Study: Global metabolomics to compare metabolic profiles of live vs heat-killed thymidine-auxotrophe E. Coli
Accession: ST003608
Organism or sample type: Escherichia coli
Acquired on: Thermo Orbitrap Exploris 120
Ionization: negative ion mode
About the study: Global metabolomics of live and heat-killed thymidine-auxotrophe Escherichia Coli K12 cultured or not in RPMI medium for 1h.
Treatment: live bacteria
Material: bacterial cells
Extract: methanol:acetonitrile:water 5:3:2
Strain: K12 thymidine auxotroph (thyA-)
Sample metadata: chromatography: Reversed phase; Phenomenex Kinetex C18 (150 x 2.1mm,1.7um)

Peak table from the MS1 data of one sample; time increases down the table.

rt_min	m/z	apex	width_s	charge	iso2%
0.49	665.482	9.7e4	2	3	-
0.49	678.497	8.5e4	2	3	-
0.49	617.646	7.7e4	2	2	-
0.49	598.657	7.0e4	2	2	-
0.49	552.148	5.1e4	3	-	-
0.49	614.638	5.0e4	2	-	-
0.50	587.666	6.9e5	2	2	-
0.50	438.584	2.6e5	2	2	-
0.50	396.773	1.1e5	2	3	-
0.50	623.624	1.1e5	2	-	-
0.50	516.629	1.0e5	2	2	-
0.50	176.970	9.8e4	17	-	-
0.50	162.893	3.1e5	6	-	-
0.50	158.893	1.2e5	9	-	-
0.51	126.965	6.5e5	4	-	-
0.51	614.148	4.7e5	2	3	-
0.51	860.221	2.0e5	2	2	-
0.51	840.699	1.6e5	2	2	-
0.51	722.183	1.4e5	2	3	-
0.51	627.162	1.4e5	2	-	-
0.51	620.054	1.2e5	2	-	-
0.51	932.716	9.3e4	2	2	-
0.51	89.885	8.3e4	2	-	-
0.51	89.848	8.2e4	2	-	-
0.51	560.130	8.1e4	2	-	-
0.51	177.968	3.8e5	4	-	-
0.51	678.096	3.1e5	2	1	-
0.51	941.247	2.5e5	2	2	-
0.51	579.027	2.5e5	2	1	-
0.51	159.894	1.9e5	8	-	-
0.51	662.101	1.5e5	2	1	-
0.51	161.894	1.2e5	6	-	-
0.51	163.953	1.1e5	13	-	-
0.51	289.010	8.9e4	2	-	-
0.51	309.523	5.5e4	2	-	-
0.51	330.547	3.0e5	2	2	-
0.51	627.497	6.8e4	3	-	-
0.51	655.151	5.5e4	2	3	-
0.52	365.028	8.8e4	2	2	-
0.52	312.450	6.6e4	3	-	-
0.52	906.228	4.2e5	2	2	-
0.52	657.834	1.2e5	2	3	-
0.52	603.816	1.2e5	2	3	-
0.52	230.530	7.6e4	4	-	-
0.53	925.750	3.9e5	2	2	-
0.53	844.723	3.6e5	2	2	-
0.53	83.025	2.8e5	2	-	-
0.53	763.697	2.1e5	2	2	-
0.53	262.973	1.5e5	2	-	-
0.53	214.929	1.3e5	2	-	-
0.53	505.989	1.2e5	4	-	-
0.53	377.034	9.3e4	2	-	-
0.53	481.977	7.9e4	4	-	-
0.53	100.934	7.8e4	4	-	-
0.53	371.538	7.5e4	4	-	-
0.53	321.456	5.7e4	3	-	-
0.53	364.082	5.4e4	1	-	-
0.53	363.610	4.9e4	4	-	-
0.53	542.103	5.7e5	2	1	-
0.53	302.534	4.8e5	2	2	-
0.53	71.014	4.7e5	2	-	-
0.53	305.069	1.8e5	2	2	-
0.53	587.030	1.4e5	2	1	-
0.53	276.988	1.1e5	2	-	-
0.53	611.145	1.1e5	2	-	-
0.53	794.620	9.2e4	2	3	-
0.53	562.813	6.3e4	2	3	-
0.54	206.968	1.8e5	2	-	-
0.54	864.245	1.5e5	2	2	-
0.54	616.831	1.3e5	2	3	-
0.54	628.056	1.1e5	2	-	-
0.54	783.219	1.0e5	2	2	-
0.54	67.342	8.7e4	2	-	-
0.54	386.016	8.2e4	3	-	-
0.54	945.272	7.7e4	1	2	-
0.54	215.937	6.7e4	2	-	-
0.54	702.193	6.6e4	2	2	-
0.54	170.939	5.5e4	2	-	-
0.54	394.093	5.1e4	2	-	-
0.54	73.029	5.1e5	4	-	-
0.54	134.895	4.6e5	3	-	-
0.54	216.945	3.5e5	2	-	-
0.54	442.017	2.9e5	3	-	-
0.54	232.940	2.6e5	2	-	-
0.54	590.080	1.9e5	2	1	-
0.54	319.007	5.1e4	2	-	-
0.54	764.050	5.1e4	2	-	-
0.55	126.965	6.5e5	2	-	-
0.55	216.854	1.6e5	3	-	-
0.55	432.558	1.3e5	2	-	-
0.55	98.025	1.3e5	14	-	-
0.55	109.016	7.0e4	30	-	-
0.55	618.086	5.6e5	2	1	7
0.55	303.049	2.5e5	3	1	-
0.55	270.932	1.5e5	1	-	-
0.55	547.037	9.3e4	2	-	-
0.55	382.550	8.7e4	2	3	-
0.55	403.999	8.2e4	3	1	-
0.56	259.022	4.6e5	2	-	-
0.56	289.033	3.1e5	3	-	-
